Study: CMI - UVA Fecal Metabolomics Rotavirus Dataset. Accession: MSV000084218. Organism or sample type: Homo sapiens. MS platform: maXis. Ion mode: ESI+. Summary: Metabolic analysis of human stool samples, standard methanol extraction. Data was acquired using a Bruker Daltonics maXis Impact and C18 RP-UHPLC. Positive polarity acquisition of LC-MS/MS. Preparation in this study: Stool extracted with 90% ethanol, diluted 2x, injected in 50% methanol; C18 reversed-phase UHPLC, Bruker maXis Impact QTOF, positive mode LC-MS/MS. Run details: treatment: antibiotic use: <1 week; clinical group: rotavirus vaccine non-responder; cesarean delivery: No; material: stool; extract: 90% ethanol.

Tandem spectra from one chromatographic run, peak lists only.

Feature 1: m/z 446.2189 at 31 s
M/Z: 391.264, 360.246, 302.721, 287.111, 269.140, 233.080, 216.980, 208.973, 204.021, 179.006, 149.060, 133.108, 132.102, 86.096
height: 2, 2, 3, 3, 2, 5, 2, 3, 2, 2, 13, 11, 100, 84

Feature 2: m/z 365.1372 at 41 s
M/Z: 365.141, 363.159, 339.211, 319.151, 275.091, 258.037, 252.004, 237.128, 231.055, 225.048, 191.963, 160.025, 153.020, 98.973
height: 100, 5, 10, 8, 7, 5, 6, 6, 8, 8, 6, 7, 6, 6

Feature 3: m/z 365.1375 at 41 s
M/Z: 365.142, 363.091, 340.322, 320.036, 301.240, 265.029, 214.953, 210.996, 203.055, 192.913, 156.077, 139.008, 123.079, 105.031
height: 100, 12, 9, 10, 9, 8, 12, 9, 10, 8, 9, 10, 11, 9

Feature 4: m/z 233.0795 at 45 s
M/Z: 233.080, 192.980, 163.076, 163.030, 162.973, 162.007, 160.986, 144.002, 125.987, 116.070, 105.034, 100.968, 84.960, 84.081
height: 100, 8, 6, 13, 10, 9, 8, 7, 13, 6, 9, 6, 31, 6

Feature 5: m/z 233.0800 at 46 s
M/Z: 233.079, 208.979, 181.036, 174.993, 172.989, 167.022, 162.968, 162.003, 144.957, 131.974, 128.986, 105.033, 86.096, 84.959
height: 100, 9, 8, 6, 7, 5, 5, 7, 26, 8, 8, 7, 16, 21

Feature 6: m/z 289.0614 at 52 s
M/Z: 289.062, 287.046, 274.096, 271.053, 231.052, 228.031, 195.033, 183.000, 181.922, 144.022, 132.110, 128.007, 127.014, 126.013
height: 20, 8, 4, 18, 4, 4, 5, 4, 4, 17, 4, 14, 16, 100

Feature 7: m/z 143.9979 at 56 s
M/Z: 141.052, 127.038, 126.060, 125.993, 120.994, 120.044, 116.967, 102.970, 101.024, 100.038, 99.047, 93.020, 85.969, 84.960
height: 8, 8, 7, 11, 8, 8, 8, 13, 8, 7, 9, 8, 9, 100

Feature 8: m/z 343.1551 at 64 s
M/Z: 325.022, 265.861, 180.071, 166.091, 166.070, 165.081, 164.076, 163.075, 148.054, 129.069, 120.079, 115.082, 106.033, 105.034
height: 7, 6, 7, 10, 9, 7, 9, 97, 6, 8, 28, 7, 9, 100

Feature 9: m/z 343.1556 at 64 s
M/Z: 307.152, 269.851, 209.078, 166.088, 166.065, 164.082, 163.077, 163.054, 143.109, 136.005, 121.087, 120.080, 106.035, 105.034
height: 6, 6, 5, 19, 6, 21, 99, 8, 6, 6, 7, 22, 13, 100

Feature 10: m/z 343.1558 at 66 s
M/Z: 331.221, 326.008, 266.870, 233.194, 190.934, 166.087, 164.072, 163.077, 152.964, 121.072, 120.081, 106.039, 105.034, 77.039
height: 4, 6, 4, 5, 5, 11, 9, 100, 5, 4, 14, 4, 36, 5

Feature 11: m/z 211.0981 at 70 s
M/Z: 193.117, 189.048, 156.997, 150.058, 149.060, 125.986, 121.022, 120.079, 112.081, 109.067, 105.033, 92.949, 86.976, 84.959
height: 12, 9, 11, 21, 100, 10, 9, 11, 9, 11, 61, 9, 12, 18

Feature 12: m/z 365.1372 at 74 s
M/Z: 365.140, 349.159, 346.901, 338.013, 298.992, 275.123, 267.098, 239.049, 231.082, 230.128, 224.996, 167.066, 132.082, 91.940
height: 100, 9, 6, 8, 8, 8, 6, 11, 7, 5, 7, 7, 6, 5

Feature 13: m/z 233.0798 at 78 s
M/Z: 233.079, 223.052, 207.049, 193.004, 190.966, 187.145, 174.994, 173.104, 162.972, 143.997, 125.990, 113.962, 95.085, 84.960
height: 100, 13, 15, 16, 12, 32, 13, 12, 14, 30, 11, 12, 23, 63

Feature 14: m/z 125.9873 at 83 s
M/Z: 120.095, 114.027, 109.026, 108.043, 107.053, 107.015, 105.043, 104.022, 102.969, 102.015, 85.958, 84.960, 84.016, 82.066
height: 5, 5, 5, 5, 5, 6, 5, 6, 14, 6, 5, 100, 8, 5

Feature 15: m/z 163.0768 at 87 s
M/Z: 163.078, 146.996, 145.038, 126.969, 118.942, 114.968, 113.961, 106.038, 105.034, 102.972, 84.960, 83.052, 77.036, 75.008
height: 51, 5, 8, 9, 14, 8, 8, 9, 32, 11, 100, 8, 8, 9

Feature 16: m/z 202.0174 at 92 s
M/Z: 178.935, 159.969, 157.137, 141.963, 139.113, 139.034, 136.954, 118.942, 112.933, 110.073, 109.105, 99.042, 97.969, 84.080
height: 26, 100, 17, 27, 18, 40, 42, 42, 17, 24, 19, 18, 28, 26

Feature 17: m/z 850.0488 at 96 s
M/Z: 850.049, 808.985, 808.004, 707.527, 675.979, 655.995, 523.957, 411.942, 332.970, 299.927, 246.924, 227.929, 212.919, 210.916
height: 15, 12, 100, 5, 10, 6, 7, 5, 6, 5, 6, 16, 5, 5

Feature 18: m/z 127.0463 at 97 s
M/Z: 127.049, 124.034, 116.003, 110.059, 110.024, 109.030, 108.982, 105.037, 100.079, 92.011, 84.960, 83.049, 82.067, 81.072
height: 86, 12, 9, 8, 7, 7, 6, 9, 8, 11, 100, 18, 13, 9

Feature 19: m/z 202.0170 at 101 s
M/Z: 180.980, 179.021, 177.068, 161.073, 159.971, 145.024, 141.957, 136.954, 128.950, 126.050, 118.943, 97.972, 92.954, 84.960
height: 22, 20, 29, 19, 67, 20, 100, 57, 19, 27, 69, 39, 20, 81

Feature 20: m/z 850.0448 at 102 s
M/Z: 809.011, 807.997, 693.991, 675.978, 543.960, 527.776, 493.963, 246.925, 245.936, 227.928, 222.966, 216.807, 212.899, 175.995
height: 23, 100, 7, 14, 7, 8, 13, 7, 10, 13, 8, 7, 8, 9

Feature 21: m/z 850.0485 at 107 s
M/Z: 808.996, 808.003, 675.992, 563.964, 520.946, 451.949, 319.934, 257.005, 249.901, 246.920, 245.941, 228.905, 175.987, 170.929
height: 12, 100, 20, 16, 11, 12, 21, 11, 10, 10, 16, 12, 14, 10

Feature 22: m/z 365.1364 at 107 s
M/Z: 365.134, 326.975, 291.085, 256.187, 250.144, 243.103, 239.044, 194.942, 187.000, 171.087, 157.091, 149.010, 146.974, 89.064
height: 100, 7, 8, 13, 9, 8, 7, 7, 7, 8, 7, 7, 7, 8

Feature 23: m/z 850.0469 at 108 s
M/Z: 810.019, 808.002, 760.651, 675.983, 655.988, 566.907, 563.962, 471.958, 461.999, 384.849, 247.938, 245.932, 228.911, 227.928
height: 10, 100, 10, 19, 12, 10, 14, 11, 10, 9, 13, 16, 10, 12

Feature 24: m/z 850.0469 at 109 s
M/Z: 850.057, 809.001, 808.003, 675.985, 655.979, 337.948, 298.909, 265.089, 248.917, 245.936, 212.917, 183.956, 182.973, 125.992
height: 13, 13, 100, 12, 7, 6, 6, 8, 6, 10, 6, 7, 6, 9

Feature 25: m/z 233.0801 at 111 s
M/Z: 233.082, 214.148, 209.066, 197.015, 193.005, 180.982, 163.031, 162.971, 144.963, 144.002, 116.966, 102.968, 87.954, 84.961
height: 100, 5, 6, 6, 12, 6, 8, 11, 12, 5, 10, 4, 5, 7

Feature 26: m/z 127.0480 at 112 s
M/Z: 127.047, 120.981, 115.035, 111.044, 110.995, 110.976, 109.028, 108.991, 105.036, 102.971, 101.059, 84.960, 82.956, 81.032
height: 100, 12, 10, 6, 7, 7, 14, 6, 7, 18, 17, 50, 5, 7

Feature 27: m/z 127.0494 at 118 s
M/Z: 127.048, 117.015, 116.988, 110.972, 110.062, 110.027, 109.030, 108.040, 102.977, 99.001, 96.936, 85.964, 84.961, 82.033
height: 69, 5, 5, 8, 7, 6, 29, 5, 6, 9, 6, 5, 100, 6

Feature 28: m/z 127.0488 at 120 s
M/Z: 127.052, 120.983, 111.976, 110.021, 109.030, 108.985, 99.120, 99.002, 84.960, 84.043, 83.051, 82.071, 81.070, 79.053
height: 100, 5, 4, 3, 13, 4, 5, 9, 43, 3, 10, 3, 10, 4

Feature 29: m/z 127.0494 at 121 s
M/Z: 127.050, 124.033, 111.015, 109.065, 109.029, 100.057, 99.081, 99.044, 96.032, 89.940, 84.960, 82.064, 80.994, 79.017
height: 100, 5, 4, 4, 10, 4, 7, 3, 3, 3, 50, 4, 4, 4

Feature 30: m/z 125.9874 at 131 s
M/Z: 110.978, 110.057, 106.992, 102.969, 102.952, 99.002, 88.934, 84.960, 84.080, 81.069
height: 9, 6, 5, 12, 5, 4, 9, 100, 6, 5

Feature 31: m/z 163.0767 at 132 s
M/Z: 163.078, 150.963, 146.907, 145.018, 129.053, 128.977, 126.969, 120.979, 120.012, 105.034, 102.970, 91.038, 84.960, 77.002
height: 70, 7, 6, 6, 7, 7, 8, 9, 6, 54, 10, 9, 100, 5

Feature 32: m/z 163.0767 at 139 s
M/Z: 163.077, 148.964, 145.015, 128.992, 117.002, 116.973, 112.015, 106.037, 105.033, 102.971, 101.020, 88.955, 84.960, 84.080
height: 90, 19, 11, 12, 12, 14, 12, 12, 100, 12, 16, 13, 89, 14

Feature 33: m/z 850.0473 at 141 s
M/Z: 809.009, 808.008, 675.991, 655.974, 563.967, 543.958, 475.932, 384.843, 317.938, 299.931, 248.914, 245.934, 227.919, 212.913
height: 34, 100, 19, 15, 9, 14, 8, 8, 12, 11, 8, 8, 8, 11

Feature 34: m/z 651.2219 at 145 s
M/Z: 497.513, 487.043, 434.962, 434.176, 366.142, 350.126, 338.107, 337.109, 337.069, 296.363, 204.086, 168.069, 144.068, 105.029
height: 7, 4, 4, 4, 4, 5, 19, 100, 5, 5, 11, 6, 9, 4

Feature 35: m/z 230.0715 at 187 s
M/Z: 230.071, 225.063, 215.025, 207.055, 197.014, 179.002, 165.992, 163.029, 160.993, 150.064, 149.061, 147.985, 106.037, 105.033
height: 20, 7, 16, 10, 29, 24, 6, 10, 16, 24, 33, 5, 19, 100

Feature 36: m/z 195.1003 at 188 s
M/Z: 195.104, 182.044, 177.126, 173.084, 165.071, 149.026, 135.081, 135.043, 133.097, 133.051, 121.075, 99.079, 93.072, 79.055
height: 100, 17, 15, 16, 13, 13, 21, 20, 15, 19, 16, 13, 19, 18

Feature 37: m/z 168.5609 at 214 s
M/Z: 166.056, 157.059, 149.012, 135.058, 127.075, 125.048, 111.041, 110.069, 105.962, 105.034, 84.961, 81.071, 79.053, 77.039
height: 7, 9, 10, 9, 6, 6, 9, 6, 6, 100, 7, 5, 8, 7

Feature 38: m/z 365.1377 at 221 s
M/Z: 365.142, 363.249, 363.213, 363.176, 349.192, 311.103, 264.131, 251.180, 190.128, 141.070, 125.098, 117.001, 105.032, 93.071
height: 100, 15, 11, 10, 14, 10, 8, 9, 12, 9, 12, 9, 11, 11

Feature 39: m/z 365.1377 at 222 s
M/Z: 365.136, 363.255, 363.218, 363.179, 349.198, 341.758, 315.159, 179.107, 177.090, 147.115, 114.075, 109.066, 99.044, 81.070
height: 100, 6, 10, 11, 4, 5, 7, 4, 5, 5, 4, 5, 7, 6

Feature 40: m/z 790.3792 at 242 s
M/Z: 410.166, 409.163, 405.258, 403.250, 389.186, 388.185, 387.181, 267.126, 147.064, 129.053, 121.065, 106.074, 105.071, 83.047
height: 9, 80, 3, 4, 6, 18, 100, 19, 8, 8, 44, 7, 63, 3

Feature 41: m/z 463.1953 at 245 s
M/Z: 463.198, 461.283, 349.227, 348.116, 305.149, 286.149, 261.091, 243.087, 209.159, 189.117, 125.093, 99.044, 85.028, 83.085
height: 100, 11, 6, 5, 5, 4, 4, 6, 6, 5, 5, 7, 6, 5

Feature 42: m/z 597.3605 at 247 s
M/Z: 597.363, 595.343, 594.330, 573.258, 565.365, 383.337, 261.105, 245.137, 245.070, 227.130, 211.089, 173.131, 132.094, 126.102
height: 100, 17, 5, 4, 3, 8, 4, 4, 6, 4, 6, 4, 3, 4

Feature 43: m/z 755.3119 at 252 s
M/Z: 755.310, 695.299, 575.260, 475.180, 395.185, 299.146, 271.149, 254.172, 253.160, 241.134, 175.110, 119.086, 105.070, 95.050
height: 100, 10, 9, 8, 7, 9, 8, 7, 19, 7, 7, 6, 7, 7

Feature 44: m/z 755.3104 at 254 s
M/Z: 755.311, 696.282, 695.288, 635.266, 575.250, 455.209, 395.178, 299.145, 253.160, 209.136, 174.105, 119.084, 107.086, 95.049
height: 100, 9, 12, 15, 8, 9, 10, 16, 15, 9, 8, 8, 9, 11

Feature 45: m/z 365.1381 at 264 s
M/Z: 365.141, 363.214, 269.139, 261.036, 255.065, 237.061, 228.107, 211.104, 199.004, 180.989, 164.081, 163.116, 152.997, 134.985
height: 100, 20, 8, 9, 9, 8, 8, 9, 10, 15, 12, 9, 25, 14

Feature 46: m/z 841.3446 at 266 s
M/Z: 841.346, 781.323, 662.294, 661.297, 602.272, 601.269, 541.252, 481.214, 335.148, 279.174, 167.086, 159.117, 128.059, 81.071
height: 100, 7, 11, 6, 12, 9, 7, 7, 7, 9, 7, 7, 6, 9

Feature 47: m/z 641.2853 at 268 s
M/Z: 641.286, 471.194, 453.186, 263.082, 245.070, 228.132, 227.130, 227.061, 209.049, 189.113, 171.103, 171.035, 153.027, 125.096
height: 100, 9, 14, 37, 42, 9, 38, 34, 23, 9, 12, 8, 8, 12

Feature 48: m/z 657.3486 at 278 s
M/Z: 655.374, 655.327, 639.343, 624.388, 621.323, 469.243, 451.247, 415.233, 397.227, 377.193, 227.130, 226.147, 125.095, 107.089
height: 22, 18, 17, 17, 30, 59, 18, 35, 31, 17, 100, 17, 17, 15

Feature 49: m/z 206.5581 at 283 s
M/Z: 197.011, 195.049, 195.027, 179.006, 177.000, 163.113, 161.023, 147.988, 119.002, 106.036, 105.035, 83.049, 81.034, 77.036
height: 15, 9, 6, 16, 5, 4, 3, 5, 6, 10, 100, 4, 8, 3

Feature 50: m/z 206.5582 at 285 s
M/Z: 204.058, 197.980, 197.012, 181.970, 179.002, 166.993, 160.992, 156.058, 147.983, 133.107, 132.972, 116.964, 105.034, 77.038
height: 6, 4, 21, 4, 13, 5, 39, 6, 10, 8, 6, 5, 100, 20

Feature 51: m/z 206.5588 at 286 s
M/Z: 200.986, 198.013, 197.010, 182.974, 179.004, 160.989, 155.017, 148.990, 147.984, 147.079, 113.059, 106.039, 105.034, 75.947
height: 5, 6, 5, 12, 33, 7, 6, 8, 8, 8, 5, 21, 100, 6

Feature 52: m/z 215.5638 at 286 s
M/Z: 205.018, 204.058, 198.019, 197.013, 196.983, 179.003, 177.022, 167.072, 160.991, 157.015, 121.097, 105.033, 93.069, 80.051
height: 9, 27, 8, 35, 9, 27, 9, 7, 24, 8, 8, 100, 8, 10

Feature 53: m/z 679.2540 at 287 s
M/Z: 637.225, 635.197, 619.224, 371.080, 366.141, 365.138, 338.106, 337.107, 267.059, 238.155, 197.013, 179.003, 149.061, 105.035
height: 7, 7, 10, 8, 19, 100, 15, 70, 8, 8, 9, 8, 20, 6

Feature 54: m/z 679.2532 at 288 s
M/Z: 677.430, 676.422, 619.225, 367.142, 366.151, 365.241, 365.195, 365.138, 363.224, 338.109, 337.106, 285.066, 283.119, 95.085
height: 7, 7, 16, 8, 17, 9, 10, 100, 6, 16, 48, 7, 5, 8

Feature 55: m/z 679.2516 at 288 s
M/Z: 677.429, 677.345, 619.222, 367.131, 366.139, 365.136, 338.109, 337.106, 209.118, 179.003, 160.990, 149.061, 141.070, 87.047
height: 10, 14, 21, 8, 28, 100, 19, 59, 10, 10, 9, 17, 8, 8

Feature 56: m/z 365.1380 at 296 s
M/Z: 365.140, 327.147, 313.117, 288.206, 285.039, 278.128, 249.193, 221.116, 209.115, 149.059, 147.084, 123.116, 98.037, 85.083
height: 100, 7, 7, 6, 7, 10, 8, 7, 7, 9, 9, 6, 6, 6

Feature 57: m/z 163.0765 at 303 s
M/Z: 163.078, 120.049, 119.052, 117.983, 105.034, 91.058, 88.967
height: 100, 6, 23, 4, 9, 20, 4

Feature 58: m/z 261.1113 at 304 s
M/Z: 261.115, 259.086, 225.148, 213.042, 211.040, 179.107, 155.152, 150.100, 122.058, 113.061, 107.084, 95.087, 85.097
height: 100, 9, 10, 17, 13, 15, 15, 14, 12, 5, 14, 15, 4

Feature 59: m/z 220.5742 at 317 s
M/Z: 215.020, 212.990, 205.122, 200.988, 198.016, 197.015, 196.952, 179.001, 147.986, 121.012, 120.997, 118.978, 113.059, 105.034
height: 25, 9, 7, 8, 12, 17, 7, 10, 22, 7, 8, 7, 7, 100

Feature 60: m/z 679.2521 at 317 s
M/Z: 366.143, 365.137, 338.109, 337.107
height: 12, 49, 18, 100

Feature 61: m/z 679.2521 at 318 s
M/Z: 677.383, 366.144, 365.139, 339.111, 338.108, 337.107, 335.220
height: 2, 9, 52, 2, 22, 100, 2

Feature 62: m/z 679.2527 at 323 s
M/Z: 676.402, 366.140, 365.138, 352.187, 351.190, 338.107, 337.210, 337.107, 319.196, 165.092, 163.078, 105.035
height: 7, 20, 100, 2, 2, 9, 9, 55, 4, 2, 3, 2

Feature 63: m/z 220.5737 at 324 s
M/Z: 216.031, 215.026, 197.013, 184.003, 182.976, 179.001, 165.995, 163.075, 161.097, 160.994, 110.953, 106.037, 105.034, 81.033
height: 6, 17, 20, 6, 5, 18, 5, 14, 5, 14, 7, 7, 100, 4

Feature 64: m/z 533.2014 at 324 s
M/Z: 521.151, 504.143, 503.138, 399.110, 363.131, 362.129, 301.110, 215.023, 197.013, 179.002, 163.076, 160.991, 106.037, 105.034
height: 4, 4, 14, 5, 9, 100, 17, 6, 7, 10, 30, 11, 4, 46

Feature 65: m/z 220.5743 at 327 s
M/Z: 215.024, 209.070, 197.013, 184.008, 181.007, 179.002, 163.079, 160.993, 119.090, 117.000, 106.036, 105.033, 105.000, 81.031
height: 22, 5, 28, 8, 5, 34, 25, 9, 6, 5, 19, 100, 5, 11

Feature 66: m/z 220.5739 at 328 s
M/Z: 218.071, 215.022, 209.063, 197.012, 184.973, 184.005, 179.003, 163.076, 160.992, 106.034, 105.035, 90.947, 81.035, 77.037
height: 10, 15, 11, 21, 7, 10, 17, 26, 14, 10, 100, 7, 7, 15

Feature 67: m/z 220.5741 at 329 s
M/Z: 215.028, 209.061, 200.989, 197.011, 187.010, 179.003, 165.995, 163.076, 160.992, 116.079, 106.037, 105.034, 95.050, 79.056
height: 19, 4, 4, 12, 4, 17, 10, 24, 23, 5, 13, 100, 5, 4

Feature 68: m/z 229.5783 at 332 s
M/Z: 215.024, 209.068, 198.021, 197.015, 194.084, 179.004, 178.128, 173.974, 161.992, 160.992, 157.050, 133.982, 105.034, 77.038
height: 32, 7, 7, 51, 6, 13, 7, 8, 7, 25, 8, 7, 100, 6

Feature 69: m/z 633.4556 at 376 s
M/Z: 633.454, 631.445, 631.415, 575.398, 322.173, 189.121, 168.111, 149.105, 133.091, 121.103, 119.084, 105.034, 87.044, 81.069
height: 100, 1, 1, 3, 1, 1, 1, 1, 1, 1, 1, 1, 1, 1

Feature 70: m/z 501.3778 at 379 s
M/Z: 501.377, 499.362, 499.303, 451.214, 443.335, 433.199, 418.193, 415.182, 397.159, 295.079, 285.185, 177.110, 119.086, 89.062
height: 100, 1, 1, 1, 1, 2, 1, 2, 1, 1, 1, 1, 1, 1

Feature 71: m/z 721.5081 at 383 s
M/Z: 721.506, 719.471, 719.428, 718.475, 663.435, 439.218, 422.181, 399.318, 385.184, 355.288, 317.194, 181.010, 136.055, 127.039
height: 100, 3, 3, 2, 2, 2, 2, 2, 2, 4, 2, 2, 2, 2

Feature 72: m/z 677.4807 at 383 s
M/Z: 677.483, 657.503, 365.135, 355.282, 338.112, 337.104, 317.836, 232.136, 209.120, 201.166, 199.143, 192.977, 156.103, 89.060
height: 100, 2, 8, 2, 1, 8, 2, 2, 2, 2, 2, 1, 2, 2

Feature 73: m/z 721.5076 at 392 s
M/Z: 721.511, 719.748, 719.481, 668.060, 664.447, 525.275, 433.261, 427.367, 291.127, 277.147, 221.140, 219.098, 194.037, 165.089
height: 100, 5, 5, 5, 4, 5, 5, 5, 5, 4, 6, 4, 6, 4

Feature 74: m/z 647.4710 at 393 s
M/Z: 647.469, 645.436, 629.451, 626.442, 532.282, 491.824, 366.864, 365.136, 345.262, 337.107, 309.004, 293.085, 275.173, 89.057
height: 100, 7, 3, 3, 2, 3, 2, 4, 3, 31, 2, 2, 4, 2

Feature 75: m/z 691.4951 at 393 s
M/Z: 691.497, 689.497, 689.453, 688.473, 644.619, 533.361, 510.434, 369.299, 262.181, 197.115, 117.095, 110.101, 93.073, 80.024
height: 100, 4, 5, 8, 5, 4, 5, 4, 4, 6, 4, 4, 4, 4

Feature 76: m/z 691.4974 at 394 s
M/Z: 691.493, 689.230, 688.447, 510.417, 448.703, 395.374, 334.808, 195.102, 179.110, 171.016, 161.129, 152.060, 151.076, 107.048
height: 100, 4, 6, 5, 4, 4, 4, 6, 4, 4, 4, 4, 4, 4

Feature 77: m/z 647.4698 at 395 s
M/Z: 647.469, 645.407, 644.425, 493.188, 465.850, 445.104, 338.113, 337.108, 321.238, 239.168, 159.111, 137.095, 135.045, 82.067
height: 100, 7, 5, 6, 5, 5, 6, 25, 5, 4, 5, 4, 7, 5

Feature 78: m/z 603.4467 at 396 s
M/Z: 603.443, 601.382, 601.333, 559.373, 483.366, 462.316, 440.369, 371.159, 361.277, 240.096, 212.041, 143.119, 123.080, 113.061
height: 100, 6, 7, 4, 4, 4, 4, 4, 5, 4, 4, 5, 5, 4

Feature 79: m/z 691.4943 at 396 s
M/Z: 691.497, 689.481, 688.467, 516.379, 510.424, 451.265, 365.138, 263.086, 177.130, 154.085, 151.109, 145.102, 121.065, 107.087
height: 100, 13, 8, 6, 12, 9, 12, 5, 6, 5, 6, 8, 8, 5

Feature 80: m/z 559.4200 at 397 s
M/Z: 559.416, 557.412, 557.369, 557.330, 403.234, 380.283, 337.114, 303.134, 261.158, 232.136, 226.069, 199.803, 187.113, 129.071
height: 100, 4, 3, 3, 4, 3, 4, 3, 5, 3, 4, 3, 4, 4

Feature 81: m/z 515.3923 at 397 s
M/Z: 515.392, 513.361, 512.502, 455.351, 428.358, 401.225, 311.197, 217.124, 186.951, 175.140, 165.051, 152.052, 146.999, 123.038
height: 100, 12, 5, 6, 5, 6, 4, 6, 4, 4, 4, 4, 4, 6

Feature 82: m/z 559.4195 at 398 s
M/Z: 559.421, 557.397, 556.370, 523.366, 482.386, 370.195, 347.742, 271.145, 249.187, 228.126, 215.066, 189.115, 176.145, 153.128
height: 100, 7, 5, 3, 5, 4, 3, 3, 3, 3, 4, 3, 3, 3

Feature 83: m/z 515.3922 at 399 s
M/Z: 515.394, 513.362, 509.870, 497.343, 495.370, 397.264, 307.273, 304.130, 295.147, 278.152, 189.128, 187.152, 183.066, 170.998
height: 100, 13, 2, 3, 3, 2, 2, 2, 2, 2, 3, 2, 4, 3

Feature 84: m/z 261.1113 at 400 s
M/Z: 153.072, 137.135, 115.968, 104.949, 100.077
height: 72, 78, 100, 72, 50

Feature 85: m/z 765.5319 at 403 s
M/Z: 765.532, 763.465, 762.600, 746.447, 635.307, 525.396, 481.329, 476.186, 451.284, 427.214, 381.093, 337.105, 217.154, 209.156
height: 100, 5, 4, 3, 3, 3, 3, 3, 3, 5, 4, 4, 3, 3

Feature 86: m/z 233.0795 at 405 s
M/Z: 233.080, 222.097, 193.002, 181.015, 179.000, 169.957, 151.979, 151.944, 145.965, 127.074, 120.076, 119.002, 115.971, 112.963
height: 100, 9, 6, 12, 13, 14, 11, 21, 8, 10, 6, 16, 11, 11

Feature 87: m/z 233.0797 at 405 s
M/Z: 233.080, 215.038, 210.887, 200.998, 175.074, 157.942, 155.977, 148.969
height: 100, 11, 8, 5, 6, 5, 6, 10

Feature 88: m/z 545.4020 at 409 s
M/Z: 545.404, 543.330, 487.298, 431.229, 387.181, 376.174, 375.180, 337.105, 264.052, 217.955, 187.019, 133.088, 119.961, 114.060
height: 100, 6, 7, 5, 4, 4, 6, 8, 4, 4, 5, 8, 5, 4

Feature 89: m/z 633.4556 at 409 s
M/Z: 633.453, 631.465, 631.424, 615.443, 580.472, 349.279, 337.172, 334.160, 323.157, 195.070, 171.060, 156.093, 145.065, 89.058
height: 100, 10, 22, 9, 12, 14, 12, 9, 14, 10, 9, 9, 10, 14

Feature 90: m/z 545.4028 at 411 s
M/Z: 545.404, 543.368, 487.296, 447.271, 431.235, 375.175, 359.217, 337.170, 319.109, 308.276, 307.267, 303.197, 263.051, 98.060
height: 100, 5, 10, 4, 8, 12, 6, 3, 16, 4, 14, 4, 5, 5

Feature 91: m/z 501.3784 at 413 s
M/Z: 501.376, 499.348, 499.300, 498.279, 431.236, 348.744, 348.177, 311.249, 299.238, 297.129, 245.139, 237.110, 227.129, 153.089
height: 100, 6, 5, 13, 6, 5, 5, 7, 5, 5, 5, 8, 7, 6
